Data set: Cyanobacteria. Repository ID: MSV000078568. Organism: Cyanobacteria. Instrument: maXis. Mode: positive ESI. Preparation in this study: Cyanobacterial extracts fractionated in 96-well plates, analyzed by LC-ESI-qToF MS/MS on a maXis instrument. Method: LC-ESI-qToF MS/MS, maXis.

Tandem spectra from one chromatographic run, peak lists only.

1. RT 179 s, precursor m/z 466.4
strong [>15%]:
157.1 209.1 412.3 413.3 430.3 466.3
weak [<15%]:
95.1 112.1 137.1 185.1 199.1 213.2 319.2 337.2 338.3 414.3 431.3 448.3

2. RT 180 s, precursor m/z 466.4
strong [>15%]:
337.3 412.3 413.3 430.3 431.3 448.3 466.3
weak [<15%]:
145.1 157.1 209.1 227.1 295.2 308.9 319.2 342.2 414.3 432.3 449.3

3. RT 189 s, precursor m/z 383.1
strong [>15%]:
333.0 334.0
weak [<15%]:
51.7 107.0 137.0 149.0 187.0 208.0 211.1 243.9 253.1 305.2 307.2 331.0 332.8 341.2 381.0 383.1

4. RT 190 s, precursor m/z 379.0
strong [>15%]:
185.0 331.0 332.0 333.0 334.0
weak [<15%]:
107.0 187.0 188.0 197.6 220.9 228.0 230.0 236.9 258.0 272.0 276.6 299.0 379.0

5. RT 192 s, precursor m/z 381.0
strong [>15%]:
185.0 331.0 332.0 333.0 334.0
weak [<15%]:
48.1 107.0 149.0 187.0 200.0 210.0 213.0 234.1 258.0 301.0 317.0 335.0 381.0

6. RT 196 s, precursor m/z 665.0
strong [>15%]:
331.0 332.0 333.0 334.0
weak [<15%]:
185.0 198.0 216.9 253.9 256.0 258.0 271.0 285.0 287.0 335.0 434.0 461.0 662.9 665.0

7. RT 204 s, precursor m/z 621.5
strong [>15%]:
621.4
weak [<15%]:
107.7 193.1 244.9 280.9 310.2 315.9 321.1 356.8 365.8 415.0 418.9 427.4 500.8 541.9 573.8 583.0

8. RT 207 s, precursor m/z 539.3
strong [>15%]:
539.2
weak [<15%]:
52.0 216.0 248.9 256.2 271.1 279.2 341.1 397.9 403.0 459.8 480.5 499.0 500.0 507.5 510.0 519.5 530.8

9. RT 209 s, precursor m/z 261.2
strong [>15%]:
163.0 178.9 180.9 259.1 261.1 261.2
weak [<15%]:
153.0 157.1 164.0 164.1 168.1 195.0 201.1 225.1 225.2 226.6 258.3 259.2

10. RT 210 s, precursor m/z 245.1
strong [>15%]:
163.0 167.0 167.0 169.0 245.1
weak [<15%]:
94.0 133.0 138.1 140.1 143.0 151.0 165.0 168.9 179.0 181.0 225.1 226.1 243.1

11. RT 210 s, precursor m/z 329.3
strong [>15%]:
329.2
weak [<15%]:
160.1 175.0 209.1 213.0 216.1 219.1 234.0 249.0 251.1 253.1 267.4 309.0 329.1

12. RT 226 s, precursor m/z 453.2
strong [>15%]:
239.2 240.2 379.1 453.2
weak [<15%]:
67.9 199.1 213.1 235.1 235.2 248.5 255.1 259.1 280.2 319.1 360.4 369.2 378.5 400.2

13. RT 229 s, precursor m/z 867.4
strong [>15%]:
453.2 454.2
weak [<15%]:
153.6 275.0 278.1 340.8 378.5 397.0 438.2 450.2 455.2 456.2 647.3 691.7 697.0 704.2 753.6 762.1

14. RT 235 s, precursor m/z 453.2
strong [>15%]:
239.2
weak [<15%]:
115.1 121.7 135.0 166.0 183.0 205.6 234.8 235.1 240.2 241.2 241.8 312.9 313.2 315.1 365.0 375.2 453.2

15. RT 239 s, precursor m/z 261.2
strong [>15%]:
163.0 205.1 261.1
weak [<15%]:
96.6 107.0 129.1 158.1 167.1 171.1 183.0 184.0 185.1 189.1 191.1 204.0 221.1 259.1 259.3

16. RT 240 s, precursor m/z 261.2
strong [>15%]:
205.1 261.1
weak [<15%]:
47.6 53.7 54.2 103.0 145.9 178.1 178.9 182.9 185.9 187.1 205.5 206.1 219.1 221.1 244.9 259.1

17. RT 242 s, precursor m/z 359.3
strong [>15%]:
359.2
weak [<15%]:
99.0 146.2 159.0 200.9 219.2 249.1 268.6 276.0 279.1 279.2 297.1 302.9 323.6 330.0 357.2 359.1 359.4

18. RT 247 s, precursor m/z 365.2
strong [>15%]:
365.2
weak [<15%]:
136.1 141.0 172.1 186.1 207.0 221.2 228.2 229.2 259.7 287.9 291.2 293.2 316.8 327.2 363.2 363.3 365.1

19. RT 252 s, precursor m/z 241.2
strong [>15%]:
163.0 181.0 241.2
weak [<15%]:
64.3 95.0 137.0 138.8 144.0 162.8 165.0 181.6 186.7 199.1 200.9 201.1 205.9 211.6 239.2

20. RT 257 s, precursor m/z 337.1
strong [>15%]:
180.0 258.0 258.3 337.1
weak [<15%]:
134.0 176.1 201.0 241.0 257.1 258.9 259.0 261.2 289.2 290.9 293.1 334.3 335.2 337.2

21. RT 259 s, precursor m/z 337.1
strong [>15%]:
180.0 258.0 276.0 337.1
weak [<15%]:
88.0 136.6 178.9 181.0 184.0 193.1 198.0 216.9 258.2 258.3 259.2 288.5 298.9 337.2

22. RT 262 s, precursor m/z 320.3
strong [>15%]:
163.0 181.0 241.0 320.3
weak [<15%]:
85.3 164.0 208.1 208.9 228.0 242.0 243.0 245.0 255.9 264.5 275.9 277.2 296.1 318.2

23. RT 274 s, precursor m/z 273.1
strong [>15%]:
235.1 271.1 271.2 273.1 273.2
weak [<15%]:
107.7 137.0 151.0 153.0 163.0 174.6 196.0 233.2 241.5 242.2 258.3 273.2 273.3

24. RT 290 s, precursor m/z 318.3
strong [>15%]:
163.0 241.0 316.2 318.2
weak [<15%]:
85.0 108.1 170.2 181.0 199.9 203.1 223.0 238.2 239.2 241.2 242.0 267.2 309.0 318.1

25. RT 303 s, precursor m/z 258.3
strong [>15%]:
178.9 180.0 204.1 215.9 256.3 258.3
weak [<15%]:
47.7 78.7 87.3 113.1 135.0 152.2 163.0 196.1 206.1 207.2 217.9 258.2

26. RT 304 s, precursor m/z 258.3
strong [>15%]:
256.3 258.3
weak [<15%]:
86.1 101.9 111.0 120.0 131.9 135.1 163.0 178.9 180.0 189.0 197.0 204.1 216.0 219.1 228.1 256.3

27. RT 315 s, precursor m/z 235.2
strong [>15%]:
235.2
weak [<15%]:
121.1 160.0 174.6 175.1 176.6 177.1 178.0 179.1 185.6 189.1 192.1 212.4 215.9 229.0 235.1 235.1 235.2

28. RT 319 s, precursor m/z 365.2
strong [>15%]:
286.3 365.1
weak [<15%]:
58.5 118.0 149.0 159.0 222.3 223.9 233.1 251.0 279.0 285.1 287.3 296.9 307.9 341.1 350.3 365.2

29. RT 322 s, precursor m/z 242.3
strong [>15%]:
163.0 242.3
weak [<15%]:
46.9 62.8 73.0 73.9 141.7 142.2 166.6 181.0 181.2 182.0 187.1 195.2 202.6 215.1 222.1 242.2

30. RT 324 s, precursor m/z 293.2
strong [>15%]:
293.2
weak [<15%]:
123.7 159.0 160.1 161.0 169.0 198.0 213.1 215.0 232.9 244.1 251.1 252.0 273.2 275.2 291.2 292.9 293.1

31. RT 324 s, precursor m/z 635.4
strong [>15%]:
365.1 366.1
weak [<15%]:
159.0 159.7 226.9 362.9 365.5 377.2 380.9 426.2 436.0 467.7 499.2 530.1 547.3 555.8 569.1 633.4

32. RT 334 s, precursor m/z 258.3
strong [>15%]:
258.3
weak [<15%]:
97.0 135.0 157.1 163.0 180.0 183.0 187.1 187.2 189.2 199.1 215.2 217.1 218.4 246.6 248.2 256.3 256.3

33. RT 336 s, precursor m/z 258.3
strong [>15%]:
258.3
weak [<15%]:
101.9 112.1 116.0 138.0 163.0 178.0 180.0 181.0 189.0 198.0 200.0 217.1 218.0 219.0 251.1 256.3 256.3

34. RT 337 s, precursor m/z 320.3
strong [>15%]:
163.0 241.0 320.3
weak [<15%]:
121.1 163.1 181.0 213.0 242.0 242.3 242.6 249.1 265.0 282.9 285.3 293.5 300.5 318.2 318.2

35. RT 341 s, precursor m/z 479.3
strong [>15%]:
479.3
weak [<15%]:
168.0 201.0 214.9 243.9 257.0 324.2 324.9 342.2 352.2 386.9 397.1 402.8 403.3 427.9 437.1 476.8 479.0

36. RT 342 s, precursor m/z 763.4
strong [>15%]:
321.1 421.2 422.2
weak [<15%]:
50.7 147.0 183.5 203.0 221.1 308.1 322.1 355.6 365.1 366.1 404.4 422.3 423.2 526.2 539.3

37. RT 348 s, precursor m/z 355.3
strong [>15%]:
355.2
weak [<15%]:
52.8 105.0 125.9 140.2 141.1 220.9 255.9 277.1 277.2 278.6 288.9 299.2 313.2 320.3 330.5 333.1 355.3

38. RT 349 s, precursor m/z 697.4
strong [>15%]:
355.2 365.1 366.1
weak [<15%]:
121.5 163.1 200.9 220.9 288.9 295.7 299.2 356.2 357.2 366.7 374.8 396.1 424.9 455.8 586.0

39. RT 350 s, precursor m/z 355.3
strong [>15%]:
355.2
weak [<15%]:
62.1 126.5 163.0 179.0 190.9 206.9 220.9 239.2 276.2 277.1 277.2 278.2 288.9 305.2 318.4 332.2 355.1

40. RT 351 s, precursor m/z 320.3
strong [>15%]:
241.0 320.3
weak [<15%]:
163.0 164.1 181.0 183.7 194.1 204.1 217.1 239.1 240.6 242.0 243.0 243.6 245.2 265.0 304.1 320.2

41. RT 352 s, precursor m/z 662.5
strong [>15%]:
320.3 321.3 365.1
weak [<15%]:
184.3 244.1 274.0 297.5 318.2 320.5 341.1 366.1 367.1 406.2 544.3 549.0 552.1 553.8 570.8

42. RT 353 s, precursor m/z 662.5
strong [>15%]:
320.3 365.1 366.1
weak [<15%]:
159.0 223.1 243.1 249.0 290.6 311.1 313.2 321.3 332.9 354.7 361.0 364.4 367.1 367.2 525.2

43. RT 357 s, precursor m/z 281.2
strong [>15%]:
281.2
weak [<15%]:
56.6 93.6 111.1 113.0 139.1 163.0 164.1 167.1 167.2 183.0 198.9 236.5 246.2 247.2 279.1 279.2 279.2

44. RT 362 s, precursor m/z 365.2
strong [>15%]:
365.1
weak [<15%]:
119.1 165.0 226.9 243.1 288.1 292.9 313.1 319.2 322.1 323.0 323.3 325.1 327.2 363.2 363.3 364.9 365.2

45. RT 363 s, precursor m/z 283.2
strong [>15%]:
283.2
weak [<15%]:
52.6 77.1 95.1 123.1 135.0 163.2 195.0 195.0 205.1 219.2 223.6 242.0 259.1 265.3 268.3 272.1 283.1

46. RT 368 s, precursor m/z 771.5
strong [>15%]:
771.5
weak [<15%]:
226.9 261.2 266.0 275.0 335.1 351.1 371.2 471.5 510.3 686.4 734.0 759.9 768.5 769.2

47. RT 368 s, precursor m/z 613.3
strong [>15%]:
301.1 335.1 336.1
weak [<15%]:
302.1 337.1

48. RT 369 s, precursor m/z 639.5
strong [>15%]:
335.1 639.4
weak [<15%]:
205.1 205.1 227.0 247.2 295.9 301.1 326.2 360.2 361.2 361.2 362.2 365.1 441.3 554.3 593.0 633.8

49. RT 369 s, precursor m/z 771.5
strong [>15%]:
771.5
weak [<15%]:
159.0 169.1 226.9 336.1 412.9 589.9 592.4 600.3 613.8 615.9 642.8 644.4 681.0 690.0 700.4 714.0 720.2

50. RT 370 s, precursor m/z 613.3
strong [>15%]:
301.1 335.1 336.1
weak [<15%]:
202.5 272.1 302.1 337.1

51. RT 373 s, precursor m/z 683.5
strong [>15%]:
683.4
weak [<15%]:
139.1 156.9 232.9 301.1 335.1 350.9 353.3 364.8 375.3 424.1 453.4 567.6 573.7 597.3 679.5 681.4 683.3

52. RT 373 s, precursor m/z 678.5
strong [>15%]:
193.1 248.2 271.0 311.2 373.1 399.2 399.3 401.2 402.2 405.9 470.3 558.2 583.4 585.2 598.0 610.8 626.8 678.5

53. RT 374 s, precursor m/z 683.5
strong [>15%]:
683.4
weak [<15%]:
170.9 301.1 314.9 324.9 364.1 406.8 446.3 513.2 562.5 619.4 631.3 638.8 640.7 653.1 683.2 683.6 683.6

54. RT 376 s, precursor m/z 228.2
strong [>15%]:
228.2
weak [<15%]:
45.8 102.1 116.1 117.9 129.1 137.1 142.0 142.0 149.1 153.0 157.3 172.1 184.0 191.0 195.6 197.0 198.6

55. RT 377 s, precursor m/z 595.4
strong [>15%]:
595.4
weak [<15%]:
283.8 287.1 301.1 302.1 315.2 317.1 318.1 319.2 320.2 365.1 412.1 430.9 510.3 551.9 591.4 595.2 595.7

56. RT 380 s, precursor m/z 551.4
strong [>15%]:
551.4
weak [<15%]:
200.1 240.8 268.8 280.9 300.9 354.4 375.2 398.8 415.6 465.2 481.3 486.9 504.0 520.0 548.4 551.2 551.6

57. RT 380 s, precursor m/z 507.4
strong [>15%]:
507.3
weak [<15%]:
77.2 87.2 89.1 155.1 171.1 226.9 228.1 243.1 263.2 281.2 292.2 381.2 421.2 422.2 456.4 487.3 507.4

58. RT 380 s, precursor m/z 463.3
strong [>15%]:
463.3
weak [<15%]:
127.0 170.1 199.1 201.2 202.1 227.0 250.4 257.0 298.4 324.9 351.0 377.2 382.7 383.2 388.9 459.2 461.3

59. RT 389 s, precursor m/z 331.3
strong [>15%]:
329.3 331.2
weak [<15%]:
108.0 131.0 207.0 211.1 231.6 235.1 239.2 239.9 245.9 254.9 272.9 299.1 311.3 329.2 329.2 331.2

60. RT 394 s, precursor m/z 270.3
strong [>15%]:
270.3
weak [<15%]:
84.1 125.0 141.0 143.1 146.4 168.1 184.0 197.0 199.1 223.9 229.1 234.8 235.8 239.0 239.2 243.4 252.2
